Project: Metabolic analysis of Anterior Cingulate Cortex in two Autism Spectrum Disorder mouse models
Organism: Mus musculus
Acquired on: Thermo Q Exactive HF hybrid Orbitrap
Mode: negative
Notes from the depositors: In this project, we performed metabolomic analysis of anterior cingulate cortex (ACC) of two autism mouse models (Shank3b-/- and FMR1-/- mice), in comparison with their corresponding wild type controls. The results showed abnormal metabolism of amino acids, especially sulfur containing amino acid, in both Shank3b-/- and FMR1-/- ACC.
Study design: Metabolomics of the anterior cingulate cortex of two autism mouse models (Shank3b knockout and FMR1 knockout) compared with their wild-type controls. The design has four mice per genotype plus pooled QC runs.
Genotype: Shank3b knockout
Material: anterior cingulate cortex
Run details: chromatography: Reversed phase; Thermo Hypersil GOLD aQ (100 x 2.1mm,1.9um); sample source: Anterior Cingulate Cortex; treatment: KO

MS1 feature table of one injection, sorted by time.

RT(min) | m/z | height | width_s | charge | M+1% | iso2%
1.31 | 465.0528 | 4.9e5 | 4 | - | - | -
1.31 | 188.0214 | 4.9e5 | 4 | - | - | -
1.31 | 746.0730 | 4.5e5 | 4 | - | - | -
1.31 | 203.9953 | 4.5e5 | 4 | - | - | -
1.31 | 643.0760 | 4.4e5 | 4 | - | - | -
1.31 | 287.0773 | 4.4e5 | 4 | - | - | -
1.31 | 271.0823 | 4.1e5 | 4 | - | - | -
1.31 | 307.1147 | 3.6e5 | 4 | - | - | -
1.31 | 224.0659 | 3.4e5 | 4 | - | - | -
1.31 | 447.1214 | 3.3e5 | 4 | - | - | -
1.31 | 337.0547 | 3.1e5 | 4 | - | - | -
1.31 | 280.1045 | 2.5e5 | 5 | - | - | -
1.31 | 215.0194 | 2.2e5 | 4 | - | - | -
1.31 | 296.0272 | 2.1e5 | 5 | - | - | -
1.31 | 409.9788 | 1.8e5 | 5 | - | - | -
1.31 | 404.9994 | 1.7e5 | 10 | - | - | -
1.33 | 256.0350 | 1.1e6 | 4 | - | - | -
1.33 | 214.0243 | 1.1e6 | 5 | - | - | -
1.33 | 632.1210 | 1.0e6 | 4 | - | - | -
1.33 | 199.0229 | 9.1e5 | 4 | - | - | -
1.33 | 659.0501 | 7.5e5 | 5 | - | - | -
1.33 | 593.0205 | 6.8e5 | 4 | - | - | -
1.33 | 214.9971 | 6.6e5 | 4 | - | - | -
1.33 | 296.0872 | 6.6e5 | 4 | - | - | -
1.33 | 675.0236 | 6.5e5 | 5 | - | - | -
1.33 | 247.0015 | 6.4e5 | 6 | - | - | -
1.33 | 730.0991 | 6.2e5 | 4 | - | - | -
1.33 | 474.0499 | 5.7e5 | 6 | - | - | -
1.33 | 351.1533 | 4.8e5 | 4 | - | - | -
1.33 | 291.0072 | 4.7e5 | 4 | - | - | -
1.33 | 226.0704 | 4.5e5 | 3 | - | - | -
1.33 | 246.0036 | 3.8e5 | 5 | - | - | -
1.33 | 757.0282 | 3.5e5 | 5 | - | - | -
1.33 | 152.0447 | 3.4e5 | 5 | - | - | -
1.33 | 426.9820 | 2.6e5 | 5 | - | - | -
1.33 | 773.0016 | 2.5e5 | 5 | - | - | -
1.33 | 741.0537 | 2.4e5 | 4 | - | - | -
1.33 | 690.9980 | 2.4e5 | 5 | - | - | -
1.33 | 463.0595 | 2.2e5 | 4 | - | - | -
1.33 | 344.9789 | 2.1e5 | 5 | - | - | -
1.33 | 481.0271 | 2.0e5 | 4 | - | - | -
1.33 | 677.0234 | 2.0e5 | 4 | - | - | -
1.33 | 149.0461 | 1.9e5 | 6 | - | - | -
1.33 | 328.0159 | 1.8e5 | 4 | - | - | -
1.33 | 595.0194 | 1.7e5 | 4 | - | - | -
1.34 | 169.0125 | 1.1e6 | 4 | - | - | -
1.34 | 196.0597 | 9.7e5 | 5 | - | - | -
1.34 | 267.1082 | 9.5e5 | 4 | - | - | -
1.34 | 588.0014 | 8.5e5 | 6 | - | - | -
1.34 | 283.0826 | 8.1e5 | 4 | - | - | -
1.34 | 521.9719 | 7.5e5 | 6 | - | - | -
1.34 | 220.0833 | 4.7e5 | 5 | - | - | -
1.34 | 572.0273 | 4.6e5 | 6 | - | - | -
1.34 | 308.0164 | 4.3e5 | 4 | - | - | -
1.34 | 184.9864 | 3.6e5 | 5 | - | - | -
1.34 | 405.9936 | 3.4e5 | 5 | - | - | -
1.34 | 347.9990 | 3.2e5 | 5 | - | - | -
1.34 | 394.0045 | 3.2e5 | 5 | - | - | -
1.34 | 503.9706 | 3.1e5 | 4 | - | - | -
1.34 | 619.9491 | 3.1e5 | 5 | - | - | -
1.34 | 244.9746 | 3.0e5 | 8 | - | - | -
1.34 | 168.0187 | 2.8e5 | 5 | - | - | -
1.34 | 491.9824 | 2.8e5 | 5 | - | - | -
1.34 | 204.9796 | 2.4e5 | 5 | - | - | -
1.34 | 523.9704 | 2.1e5 | 5 | - | - | -
1.34 | 363.9728 | 1.8e5 | 5 | - | - | -
1.34 | 243.9769 | 1.8e5 | 6 | - | - | -
1.34 | 332.0254 | 1.7e5 | 5 | - | - | -
1.34 | 378.0307 | 1.7e5 | 5 | - | - | -
1.36 | 603.9754 | 8.3e5 | 7 | - | - | -
1.36 | 685.9789 | 4.9e5 | 7 | - | - | -
1.36 | 362.0516 | 4.0e5 | 3 | - | - | -
1.36 | 701.9532 | 3.9e5 | 5 | - | - | -
1.36 | 455.0866 | 3.7e5 | 4 | - | - | -
1.36 | 119.0355 | 3.3e5 | 7 | - | - | -
1.36 | 670.0046 | 2.8e5 | 7 | - | - | -
1.36 | 605.9745 | 2.6e5 | 5 | - | - | -
1.36 | 442.9564 | 2.5e5 | 6 | - | - | -
1.36 | 476.0078 | 2.5e5 | 5 | - | - | -
1.36 | 767.9826 | 2.1e5 | 4 | - | - | -
1.36 | 783.9570 | 2.1e5 | 6 | - | - | -
1.36 | 590.0006 | 2.0e5 | 5 | - | - | -
1.36 | 445.9761 | 1.7e5 | 6 | - | - | -
1.36 | 342.0357 | 1.4e5 | 4 | - | - | -
1.37 | 233.0310 | 9.4e5 | 6 | - | - | -
1.37 | 142.9991 | 9.4e5 | 5 | - | - | -
1.37 | 223.0830 | 6.6e5 | 5 | - | - | -
1.37 | 347.0409 | 6.2e5 | 4 | - | - | -
1.37 | 141.0471 | 5.2e5 | 15 | - | - | -
1.37 | 166.0185 | 5.0e5 | 4 | - | - | -
1.37 | 205.0359 | 4.9e5 | 5 | - | - | -
1.37 | 352.9903 | 4.8e5 | 5 | - | - | -
1.37 | 217.0836 | 4.4e5 | 4 | - | - | -
1.37 | 163.0618 | 3.8e5 | 5 | - | - | -
1.37 | 341.1098 | 3.5e5 | 4 | - | - | -
1.37 | 111.0093 | 3.3e5 | 6 | - | - | -
1.37 | 157.0262 | 3.3e5 | 14 | - | - | -
1.37 | 185.0437 | 2.9e5 | 3 | - | - | -
1.37 | 103.0405 | 2.2e5 | 4 | - | - | -
1.39 | 145.0148 | 6.7e5 | 6 | - | - | -
1.39 | 130.0515 | 6.2e5 | 4 | - | - | -
1.39 | 382.1017 | 5.2e5 | 4 | - | - | -
1.39 | 196.9864 | 5.1e5 | 5 | - | - | -
1.39 | 178.0186 | 4.5e5 | 4 | - | - | -
1.39 | 450.9677 | 4.4e5 | 5 | - | - | -
1.39 | 255.0128 | 4.1e5 | 6 | - | - | -
1.39 | 270.9871 | 4.0e5 | 5 | - | - | -
1.39 | 466.9413 | 3.6e5 | 5 | - | - | -
1.39 | 173.0938 | 3.3e5 | 4 | - | - | -
1.39 | 368.9641 | 3.3e5 | 5 | - | - | -
1.39 | 181.0128 | 3.1e5 | 4 | - | - | -
1.39 | 548.9432 | 2.5e5 | 5 | - | - | -
1.39 | 131.0831 | 2.3e5 | 45 | - | - | -
1.39 | 535.0864 | 2.1e5 | 4 | - | - | -
1.39 | 212.0546 | 2.0e5 | 6 | - | - | -
1.39 | 243.0629 | 2.0e5 | 4 | - | - | -
1.39 | 112.9885 | 2.0e5 | 5 | - | - | -
1.39 | 486.9627 | 1.9e5 | 7 | - | - | -
1.39 | 434.9937 | 1.9e5 | 4 | - | - | -
1.39 | 337.0163 | 1.8e5 | 5 | - | - | -
1.39 | 778.9370 | 1.6e5 | 5 | - | - | -
1.39 | 228.0860 | 1.4e5 | 5 | - | - | -
1.39 | 115.0041 | 1.2e5 | 6 | - | - | -
1.39 | 664.9854 | 1.1e5 | 6 | - | - | -
1.39 | 796.9093 | 9.7e4 | 4 | - | - | -
1.40 | 598.9561 | 9.0e5 | 7 | 1 | 17 | 27
1.40 | 306.9823 | 5.0e5 | 9 | - | - | -
1.40 | 696.9339 | 4.7e5 | 7 | 1 | 21 | 37
1.40 | 582.9821 | 4.3e5 | 7 | - | - | -
1.40 | 224.9790 | 3.9e5 | 11 | - | - | -
1.40 | 387.0272 | 3.5e5 | 11 | - | - | -
1.40 | 728.8820 | 3.5e5 | 7 | - | - | -
1.40 | 227.1020 | 3.3e5 | 13 | - | - | -
1.40 | 600.9143 | 2.3e5 | 7 | - | - | -
1.40 | 794.9122 | 2.3e5 | 6 | - | - | -
1.40 | 209.0048 | 2.3e5 | 14 | - | - | -
1.40 | 810.8858 | 2.1e5 | 5 | - | - | -
1.40 | 476.0332 | 2.0e5 | 5 | - | - | -
1.40 | 714.9058 | 1.9e5 | 6 | - | - | -
1.40 | 296.0525 | 1.6e5 | 7 | - | - | -
1.40 | 476.9398 | 1.2e5 | 7 | - | - | -
1.40 | 145.0511 | 1.1e5 | 13 | - | - | -
1.40 | 826.8580 | 1.1e5 | 6 | - | - | -
1.40 | 534.8855 | 1.1e5 | 6 | - | - | -
1.40 | 574.0104 | 1.1e5 | 5 | - | - | -
1.40 | 567.0076 | 1.0e5 | 5 | - | - | -
1.40 | 324.9529 | 1.0e5 | 8 | - | - | -
1.40 | 520.9089 | 9.8e4 | 7 | - | - | -
1.40 | 568.9662 | 9.6e4 | 5 | - | - | -
1.42 | 630.9042 | 9.0e5 | 7 | 1 | 16 | 36
1.42 | 322.9563 | 7.3e5 | 8 | - | - | -
1.42 | 548.9005 | 6.5e5 | 7 | 1 | 22 | 50
1.42 | 420.9337 | 6.0e5 | 8 | - | - | -
1.42 | 404.9595 | 5.6e5 | 8 | - | - | -
1.42 | 712.9080 | 5.1e5 | 7 | - | - | -
1.42 | 338.9302 | 4.5e5 | 9 | - | - | -
1.42 | 485.0047 | 4.2e5 | 7 | - | - | -
1.42 | 654.8654 | 4.0e5 | 7 | - | - | -
1.42 | 595.9360 | 4.0e5 | 8 | 1 | 38 | -
1.42 | 502.9367 | 3.8e5 | 7 | - | - | -
1.42 | 412.8839 | 3.4e5 | 9 | - | - | -
1.42 | 518.9107 | 3.3e5 | 7 | - | - | -
1.42 | 556.8877 | 3.2e5 | 7 | - | - | -
1.42 | 646.8778 | 3.1e5 | 7 | 1 | 30 | 57
1.42 | 638.8916 | 3.1e5 | 7 | - | - | -
1.42 | 436.9082 | 3.0e5 | 7 | - | - | -
1.42 | 499.9168 | 3.0e5 | 10 | 1 | 34 | -
1.42 | 278.9873 | 2.9e5 | 9 | - | - | -
1.42 | 680.9600 | 2.9e5 | 7 | - | - | -
1.42 | 627.8839 | 2.5e5 | 8 | 1 | 63 | 37
1.42 | 572.9192 | 2.5e5 | 7 | - | - | -
1.42 | 243.0757 | 2.5e5 | 12 | - | - | -
1.42 | 506.8897 | 2.5e5 | 8 | - | - | -
1.42 | 388.9854 | 2.4e5 | 7 | - | - | -
1.42 | 458.9680 | 2.2e5 | 7 | - | - | -
1.42 | 396.9098 | 2.1e5 | 15 | - | - | -
1.42 | 709.8882 | 2.1e5 | 8 | 1 | 56 | 44
1.42 | 752.8432 | 2.0e5 | 7 | - | - | -
1.42 | 588.8933 | 2.0e5 | 7 | - | - | -
1.42 | 492.0068 | 2.0e5 | 7 | - | - | -
1.42 | 736.8694 | 1.9e5 | 7 | - | - | -
1.42 | 394.0297 | 1.9e5 | 7 | - | - | -
1.42 | 515.8907 | 1.8e5 | 10 | - | - | -
1.42 | 510.8610 | 1.8e5 | 7 | - | - | -
1.42 | 492.9138 | 1.8e5 | 8 | - | - | -
1.42 | 584.9402 | 1.8e5 | 6 | - | - | -
1.42 | 240.9528 | 1.7e5 | 9 | - | - | -
1.42 | 692.9156 | 1.6e5 | 6 | - | - | -
1.42 | 730.8806 | 1.6e5 | 7 | - | - | -
1.42 | 481.9844 | 1.6e5 | 10 | - | - | -
1.42 | 622.9173 | 1.6e5 | 4 | - | - | -
1.42 | 616.8868 | 1.6e5 | 7 | - | - | -
1.42 | 394.9365 | 1.5e5 | 8 | - | - | -
1.42 | 428.8577 | 1.5e5 | 8 | - | - | -
1.42 | 360.9905 | 1.5e5 | 7 | - | - | -
1.42 | 768.8166 | 1.5e5 | 6 | - | - | -
1.42 | 556.9444 | 1.4e5 | 6 | - | - | -
1.42 | 698.8927 | 1.4e5 | 4 | - | - | -
1.42 | 812.8837 | 1.4e5 | 4 | - | - | -
1.42 | 834.8456 | 1.2e5 | 6 | - | - | -
1.42 | 574.9160 | 1.2e5 | 6 | - | - | -
1.42 | 378.9231 | 1.2e5 | 7 | - | - | -
1.42 | 312.9337 | 1.1e5 | 7 | - | - | -
1.42 | 476.9001 | 1.0e5 | 6 | - | - | -
1.42 | 590.8896 | 1.0e5 | 7 | - | - | -
1.42 | 686.8124 | 1.0e5 | 5 | - | - | -
1.42 | 791.8906 | 1.0e5 | 6 | - | - | -
1.42 | 640.8495 | 9.8e4 | 5 | - | - | -
1.42 | 362.9493 | 9.6e4 | 8 | - | - | -
1.42 | 744.8564 | 9.6e4 | 6 | - | - | -
1.42 | 850.8189 | 9.5e4 | 6 | - | - | -
1.43 | 529.9062 | 1.0e6 | 10 | 1 | 42 | 28
1.43 | 512.9343 | 9.7e5 | 10 | - | - | -
1.43 | 497.9583 | 9.1e5 | 10 | 1 | 31 | 10
1.43 | 430.9310 | 7.3e5 | 15 | - | - | -
1.43 | 392.9384 | 6.9e5 | 9 | - | - | -
1.43 | 528.9082 | 6.2e5 | 11 | - | - | -
1.43 | 490.9160 | 5.2e5 | 9 | - | - | -
1.43 | 474.9419 | 5.1e5 | 7 | - | - | -
1.43 | 376.9643 | 5.1e5 | 8 | - | - | -
1.43 | 294.9612 | 5.0e5 | 11 | - | - | -
1.43 | 496.9604 | 4.8e5 | 11 | - | - | -
1.43 | 399.9807 | 4.7e5 | 13 | - | - | -
1.43 | 611.9101 | 4.5e5 | 9 | 1 | 58 | 27
1.43 | 310.9352 | 3.8e5 | 10 | - | - | -
1.43 | 408.9125 | 3.7e5 | 9 | - | - | -
1.43 | 610.9120 | 3.4e5 | 9 | - | - | -
1.43 | 398.9829 | 3.0e5 | 14 | - | - | -
1.43 | 670.8392 | 2.8e5 | 7 | - | - | -
1.43 | 594.9378 | 2.6e5 | 9 | - | - | -
1.43 | 572.8615 | 2.5e5 | 7 | - | - | -
1.43 | 693.9139 | 2.1e5 | 7 | 1 | 50 | -
1.43 | 626.8863 | 1.8e5 | 8 | - | - | -
1.43 | 540.9137 | 1.6e5 | 7 | - | - | -
1.43 | 708.8907 | 1.5e5 | 7 | - | - | -
1.43 | 422.9311 | 1.5e5 | 7 | - | - | -
1.43 | 141.0258 | 1.4e5 | 8 | - | - | -
1.43 | 494.8877 | 1.4e5 | 7 | - | - | -
1.43 | 656.8635 | 1.4e5 | 7 | - | - | -
1.43 | 579.9622 | 1.4e5 | 8 | - | - | -
1.43 | 672.8381 | 1.3e5 | 5 | - | - | -
1.43 | 458.9105 | 1.3e5 | 7 | - | - | -
1.43 | 677.9404 | 1.2e5 | 7 | - | - | -
1.43 | 144.9738 | 1.2e5 | 10 | - | - | -
1.43 | 410.9104 | 1.2e5 | 6 | - | - | -
1.43 | 483.9426 | 1.2e5 | 9 | - | - | -
1.43 | 720.8953 | 1.0e5 | 6 | - | - | -
1.43 | 360.9332 | 9.6e4 | 8 | - | - | -
1.45 | 414.9571 | 9.1e5 | 15 | - | - | -
1.45 | 578.9635 | 1.1e5 | 7 | - | - | -
1.45 | 400.9781 | 1.0e5 | 11 | - | - | -
1.45 | 392.8806 | 1.0e5 | 8 | - | - | -
1.47 | 145.0988 | 9.3e5 | 26 | - | - | -
1.47 | 417.9133 | 2.0e5 | 14 | - | - | -
1.47 | 318.9381 | 1.5e5 | 18 | - | - | -
1.47 | 514.8935 | 9.8e4 | 9 | - | - | -
1.48 | 334.9486 | 5.1e5 | 20 | 1 | 33 | -
1.48 | 416.9529 | 4.2e5 | 14 | 1 | 39 | -
1.48 | 157.0284 | 3.1e5 | 7 | - | - | -
1.48 | 318.9739 | 3.1e5 | 19 | - | - | -
1.48 | 401.9390 | 2.0e5 | 13 | - | - | -
1.48 | 376.9067 | 1.5e5 | 9 | - | - | -
1.48 | 498.9191 | 1.4e5 | 11 | - | - | -
1.49 | 316.9797 | 9.1e5 | 21 | - | - | -
1.49 | 156.9562 | 2.6e5 | 5 | - | - | -
1.49 | 303.9617 | 1.7e5 | 20 | - | - | -
1.49 | 278.9296 | 1.5e5 | 11 | - | - | -
1.49 | 294.9039 | 1.2e5 | 10 | - | - | -
1.50 | 608.8893 | 1.6e5 | 14 | - | - | -
1.51 | 607.8913 | 1.3e5 | 14 | - | - | -
1.51 | 214.9063 | 1.2e5 | 17 | - | - | -
1.52 | 236.0412 | 2.1e5 | 8 | - | - | -
1.52 | 336.9470 | 1.2e5 | 14 | - | - | -
1.52 | 132.0130 | 1.2e5 | 5 | - | - | -
1.53 | 156.9577 | 1.5e5 | 2 | - | - | -
1.53 | 319.9356 | 1.8e5 | 19 | - | - | -
1.53 | 234.9090 | 1.2e5 | 3 | - | - | -
1.54 | 468.9007 | 1.1e5 | 16 | - | - | -
1.55 | 235.9063 | 1.8e5 | 2 | - | - | -
1.55 | 270.0037 | 1.4e5 | 28 | - | - | -
1.55 | 591.9175 | 1.0e5 | 14 | - | - | -
1.56 | 193.0235 | 2.5e5 | 5 | - | - | -
1.56 | 131.9449 | 9.9e4 | 10 | - | - | -
1.57 | 451.0912 | 3.3e5 | 6 | 1 | 21 | -
1.57 | 609.8885 | 9.9e4 | 13 | 1 | 37 | -
1.57 | 419.0648 | 3.1e5 | 4 | 1 | 16 | -
1.57 | 483.1175 | 1.6e5 | 5 | - | - | -
1.57 | 467.8954 | 1.5e5 | 14 | - | - | -
1.57 | 261.0037 | 1.2e5 | 4 | - | - | -
1.57 | 245.0298 | 1.2e5 | 4 | - | - | -
1.57 | 223.0340 | 9.9e4 | 4 | - | - | -
1.58 | 592.9153 | 1.1e5 | 15 | - | - | -
1.58 | 243.0626 | 1.0e5 | 12 | - | - | -
1.58 | 450.0951 | 9.9e4 | 6 | - | - | -
1.59 | 509.9140 | 1.2e5 | 20 | - | - | -
1.59 | 508.9159 | 1.1e5 | 19 | - | - | -
1.59 | 234.9622 | 1.1e5 | 20 | - | - | -
1.61 | 140.9886 | 1.0e5 | 3 | - | - | -
1.61 | 111.0002 | 9.9e4 | 3 | - | - | -
1.62 | 210.9456 | 1.1e5 | 12 | - | - | -
1.63 | 322.0586 | 1.2e5 | 25 | - | - | -
1.63 | 510.9117 | 1.2e5 | 18 | - | - | -
1.63 | 236.0364 | 1.9e5 | 11 | - | - | -
1.63 | 212.9110 | 1.0e5 | 27 | - | - | -
1.63 | 235.0377 | 1.0e5 | 5 | - | - | -
1.65 | 116.9510 | 1.2e5 | 8 | - | - | -
1.67 | 235.9093 | 2.6e5 | 14 | - | - | -
1.67 | 234.9119 | 1.6e5 | 11 | - | - | -
1.68 | 230.0474 | 2.5e5 | 9 | - | - | -
1.68 | 287.9808 | 1.3e5 | 15 | - | - | -
1.69 | 246.0214 | 2.3e5 | 8 | - | - | -
1.69 | 117.9196 | 1.3e5 | 71 | - | - | -
1.69 | 116.9072 | 1.3e5 | 4 | - | - | -
1.69 | 149.0475 | 1.1e5 | 11 | - | - | -
1.70 | 173.1049 | 7.2e5 | 60 | - | - | -
1.70 | 346.0566 | 4.2e5 | 17 | - | - | -
1.71 | 213.9089 | 2.1e5 | 30 | - | - | -
1.71 | 325.0044 | 5.5e5 | 11 | - | - | -
1.71 | 150.0400 | 1.0e5 | 10 | - | - | -
1.71 | 286.9826 | 9.9e4 | 13 | - | - | -
1.72 | 236.0386 | 2.7e5 | 9 | - | - | -
1.72 | 116.9519 | 1.7e5 | 4 | - | - | -
1.72 | 235.0412 | 1.6e5 | 6 | - | - | -
1.72 | 264.9830 | 1.3e5 | 10 | - | - | -
1.74 | 324.0066 | 2.3e5 | 11 | - | - | -
1.75 | 235.9853 | 2.1e5 | 15 | - | - | -
1.75 | 234.9873 | 1.5e5 | 16 | - | - | -
1.76 | 116.9331 | 1.8e5 | 6 | - | - | -
1.77 | 235.9130 | 1.5e5 | 2 | - | - | -
1.77 | 116.9076 | 1.1e5 | 2 | - | - | -
1.77 | 234.9155 | 9.6e4 | 2 | - | - | -
1.78 | 222.1353 | 5.9e5 | 56 | - | - | -
1.78 | 116.9512 | 2.0e5 | 4 | - | - | -
1.78 | 235.0414 | 1.6e5 | 3 | - | - | -
1.78 | 290.0438 | 1.2e5 | 24 | - | - | -
1.78 | 339.0740 | 1.0e5 | 20 | - | - | -
1.80 | 235.9881 | 2.1e5 | 21 | - | - | -
1.80 | 234.9901 | 1.3e5 | 25 | - | - | -
1.84 | 235.9083 | 2.9e5 | 16 | - | - | -
1.84 | 234.9109 | 1.7e5 | 16 | - | - | -
1.84 | 283.0692 | 1.5e5 | 17 | - | - | -
1.84 | 378.0985 | 1.4e5 | 24 | - | - | -
1.85 | 236.0362 | 2.3e5 | 9 | - | - | -
1.85 | 235.0378 | 1.3e5 | 3 | - | - | -
1.86 | 242.0790 | 3.3e5 | 14 | 1 | 13 | -
1.86 | 469.1018 | 1.9e5 | 18 | - | - | -
1.86 | 135.0032 | 3.5e5 | 2 | - | - | -
1.86 | 135.0583 | 1.7e5 | 3 | - | - | -
1.86 | 135.0236 | 1.5e5 | 7 | - | - | -
1.89 | 135.0252 | 2.0e5 | 3 | - | - | -
1.90 | 280.2371 | 1.2e5 | 457 | - | - | -
1.90 | 296.0081 | 9.5e4 | 11 | - | - | -
1.91 | 203.9465 | 1.0e5 | 82 | - | - | -
1.91 | 356.0294 | 2.6e5 | 12 | - | - | -
1.91 | 163.0405 | 1.5e5 | 11 | - | - | -
1.92 | 357.0270 | 4.4e5 | 12 | - | - | -
1.92 | 135.0250 | 2.2e5 | 5 | - | - | -
1.93 | 181.0705 | 5.4e5 | 12 | - | - | -
1.93 | 239.9133 | 2.5e5 | 117 | - | - | -
1.93 | 233.0088 | 1.1e5 | 12 | - | - | -
1.93 | 349.9476 | 1.0e5 | 12 | - | - | -
1.94 | 135.0027 | 6.3e5 | 4 | - | - | -
1.94 | 119.0507 | 3.5e5 | 11 | - | - | -
1.94 | 116.9059 | 2.3e5 | 10 | - | - | -
1.94 | 309.0263 | 1.5e5 | 11 | - | - | -
1.94 | 151.0192 | 1.3e5 | 4 | - | - | -
1.95 | 236.0425 | 2.3e5 | 3 | - | - | -
1.95 | 262.0704 | 1.1e5 | 12 | - | - | -
1.96 | 135.0586 | 5.6e5 | 5 | - | - | -
1.96 | 237.9169 | 3.1e5 | 45 | - | - | -
1.96 | 151.0585 | 2.2e5 | 4 | - | - | -
1.96 | 252.9738 | 1.8e5 | 13 | - | - | -
1.96 | 223.9491 | 1.7e5 | 14 | - | - | -
1.96 | 309.0475 | 1.3e5 | 10 | - | - | -
1.96 | 232.9628 | 1.1e5 | 10 | - | - | -
1.96 | 437.0754 | 1.0e5 | 18 | - | - | -
1.97 | 252.9679 | 1.1e6 | 13 | - | - | -
1.97 | 311.9917 | 5.4e5 | 13 | - | - | -
1.97 | 135.0254 | 3.3e5 | 6 | - | - | -
1.97 | 135.0364 | 2.5e5 | 7 | - | - | -
1.97 | 235.9599 | 2.4e5 | 88 | - | - | -
1.97 | 224.9471 | 1.6e5 | 13 | - | - | -
1.97 | 151.0196 | 1.5e5 | 6 | - | - | -
1.97 | 217.0221 | 1.3e5 | 11 | - | - | -
1.97 | 135.0444 | 1.3e5 | 5 | - | - | -
1.97 | 433.0447 | 1.1e5 | 8 | - | - | -
1.98 | 293.0526 | 2.4e5 | 10 | - | - | -
1.98 | 312.9884 | 1.7e5 | 13 | - | - | -
1.98 | 333.9738 | 1.6e5 | 14 | - | - | -
1.98 | 137.0359 | 1.3e5 | 12 | - | - | -
1.98 | 136.0288 | 6.4e5 | 12 | - | - | -
1.99 | 152.0240 | 3.0e5 | 11 | - | - | -
1.99 | 427.9328 | 2.7e5 | 12 | - | - | -
1.99 | 207.9805 | 2.5e5 | 14 | - | - | -
1.99 | 426.9351 | 1.2e5 | 14 | - | - | -
1.99 | 237.9551 | 1.0e5 | 12 | - | - | -
1.99 | 310.9941 | 4.4e5 | 13 | - | - | -
1.99 | 328.9834 | 3.4e5 | 11 | - | - | -
1.99 | 217.0348 | 2.6e5 | 13 | - | - | -
1.99 | 404.0042 | 2.2e5 | 9 | - | - | -
